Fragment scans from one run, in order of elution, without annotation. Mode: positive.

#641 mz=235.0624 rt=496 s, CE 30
1. {57.0707, 100}
2. {132.9582, 1000}
3. {150.9686, 938}
4. {155.9737, 39}
5. {174.9682, 46}
6. {175.0047, 80}
7. {179.1064, 164}
8. {192.9791, 109}
9. {193.0157, 65}

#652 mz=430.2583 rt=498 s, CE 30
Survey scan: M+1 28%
1. {88.1126, 1000}
2. {98.9846, 223}
3. {208.9530, 45}

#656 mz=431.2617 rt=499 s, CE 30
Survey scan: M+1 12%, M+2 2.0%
1. {75.0002, 82}
2. {88.1125, 558}
3. {89.1158, 141}
4. {98.9845, 1000}
5. {208.9529, 178}
6. {210.9494, 83}
7. {320.9187, 61}

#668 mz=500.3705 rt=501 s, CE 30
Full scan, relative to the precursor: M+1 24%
1. {60.0816, 40}
2. {102.1281, 1000}

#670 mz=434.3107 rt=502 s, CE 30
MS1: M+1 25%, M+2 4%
1. {74.0971, 1000}
2. {98.9845, 141}

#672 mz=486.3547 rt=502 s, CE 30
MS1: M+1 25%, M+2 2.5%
1. {88.1125, 1000}

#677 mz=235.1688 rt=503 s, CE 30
1. {57.0707, 58}
2. {132.9581, 1000}
3. {150.9686, 907}
4. {155.9739, 36}
5. {174.9682, 45}
6. {175.0047, 71}
7. {179.1064, 82}
8. {192.9791, 114}
9. {193.0158, 59}
10. {235.1687, 418}

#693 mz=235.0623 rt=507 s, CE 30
1. {57.0706, 33}
2. {132.9581, 1000}
3. {150.9686, 954}
4. {155.9740, 36}
5. {174.9682, 41}
6. {175.0045, 74}
7. {179.1064, 52}
8. {192.9791, 97}
9. {193.0158, 63}

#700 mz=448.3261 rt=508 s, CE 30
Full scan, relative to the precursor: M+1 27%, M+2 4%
1. {88.1125, 1000}

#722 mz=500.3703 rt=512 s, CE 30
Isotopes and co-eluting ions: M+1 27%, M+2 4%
1. {60.0816, 34}
2. {102.1280, 1000}

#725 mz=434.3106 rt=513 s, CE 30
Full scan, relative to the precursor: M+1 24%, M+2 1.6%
1. {74.0970, 1000}
2. {98.9844, 31}

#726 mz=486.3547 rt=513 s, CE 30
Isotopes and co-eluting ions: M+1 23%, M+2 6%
1. {88.1125, 1000}

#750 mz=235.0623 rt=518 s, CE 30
1. {132.9581, 1000}
2. {150.9686, 977}
3. {155.9738, 44}
4. {174.9682, 48}
5. {175.0046, 74}
6. {192.9791, 106}
7. {193.0157, 59}

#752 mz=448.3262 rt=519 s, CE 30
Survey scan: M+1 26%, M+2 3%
1. {88.1126, 1000}

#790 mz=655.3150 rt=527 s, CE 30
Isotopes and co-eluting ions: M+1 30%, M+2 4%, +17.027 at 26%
1. {83.0497, 397}
2. {175.0155, 201}
3. {181.0260, 360}
4. {227.0461, 177}
5. {313.1188, 567}
6. {369.1823, 469}
7. {487.1255, 189}
8. {543.1902, 857}
9. {599.2528, 1000}
10. {655.3134, 685}

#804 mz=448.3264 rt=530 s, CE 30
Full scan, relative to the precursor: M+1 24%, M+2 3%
1. {88.1125, 1000}

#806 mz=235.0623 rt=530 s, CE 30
1. {132.9582, 1000}
2. {150.9686, 946}
3. {155.9739, 40}
4. {174.9682, 45}
5. {175.0044, 69}
6. {192.9791, 99}
7. {192.9998, 40}
8. {193.0159, 61}

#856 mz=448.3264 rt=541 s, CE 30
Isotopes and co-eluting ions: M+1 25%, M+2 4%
1. {88.1126, 1000}

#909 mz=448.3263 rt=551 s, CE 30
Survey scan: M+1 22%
1. {88.1126, 1000}

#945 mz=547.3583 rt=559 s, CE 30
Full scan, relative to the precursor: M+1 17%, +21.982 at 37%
1. {86.0969, 62}
2. {97.0339, 48}
3. {97.0403, 32}
4. {125.0002, 41}
5. {167.9800, 41}
6. {184.0731, 1000}
7. {185.0767, 213}
8. {486.2090, 101}
9. {547.3542, 66}

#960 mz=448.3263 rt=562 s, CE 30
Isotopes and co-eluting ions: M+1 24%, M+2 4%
1. {88.1126, 1000}

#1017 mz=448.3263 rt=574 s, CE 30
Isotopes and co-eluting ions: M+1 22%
1. {88.1126, 1000}
2. {97.0372, 30}

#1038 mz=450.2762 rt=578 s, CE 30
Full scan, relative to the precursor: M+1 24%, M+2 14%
1. {88.1125, 1000}

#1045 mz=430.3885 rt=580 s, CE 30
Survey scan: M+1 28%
1. {88.1125, 92}
2. {98.9846, 40}
3. {311.2937, 1000}
4. {430.3882, 377}

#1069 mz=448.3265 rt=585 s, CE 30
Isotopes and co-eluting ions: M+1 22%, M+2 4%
1. {88.1126, 1000}

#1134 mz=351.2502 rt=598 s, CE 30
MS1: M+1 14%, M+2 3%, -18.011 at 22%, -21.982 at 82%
1. {57.0705, 52}
2. {89.0602, 101}
3. {97.0368, 61}
4. {101.0603, 50}
5. {151.0961, 85}
6. {152.0998, 48}
7. {185.2362, 31}
8. {208.8679, 25}
9. {294.1686, 27}
10. {351.2501, 1000}

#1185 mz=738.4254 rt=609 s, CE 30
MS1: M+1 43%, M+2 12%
1. {60.0816, 41}
2. {102.1281, 1000}

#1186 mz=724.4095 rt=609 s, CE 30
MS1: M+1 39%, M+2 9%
1. {88.1125, 1000}

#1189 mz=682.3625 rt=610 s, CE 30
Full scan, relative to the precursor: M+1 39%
1. {86.0969, 53}
2. {184.0730, 1000}
3. {393.0856, 33}
4. {525.1758, 57}
5. {581.2418, 136}
6. {637.3020, 174}
7. {650.4374, 106}

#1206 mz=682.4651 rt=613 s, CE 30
1. {86.0968, 61}
2. {184.0731, 1000}
3. {337.0233, 34}
4. {525.1771, 51}
5. {581.2419, 117}
6. {637.3041, 115}
7. {650.4398, 128}

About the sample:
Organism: Mus musculus
Instrument: Thermo Q Exactive Plus Orbitrap
Study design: Mouse N2A cells lacking Piezo1 were transfected with an empty tdTomato vector (mock), TMEM120A or TMEM120B. Lipid profiles were compared to test whether TMEM120A changes cellular lipid content, which could explain its inhibition of PIEZO2 channels.
Material: Neuro2A cells
Strain: N2A Piezo1 knockout cell line
Method: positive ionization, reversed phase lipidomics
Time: 48 hours after transfection
Run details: chromatography: Reversed phase; Agilent InfinityLab Poroshell 120 EC-C18 (100 x 3mm,2.7um)
Data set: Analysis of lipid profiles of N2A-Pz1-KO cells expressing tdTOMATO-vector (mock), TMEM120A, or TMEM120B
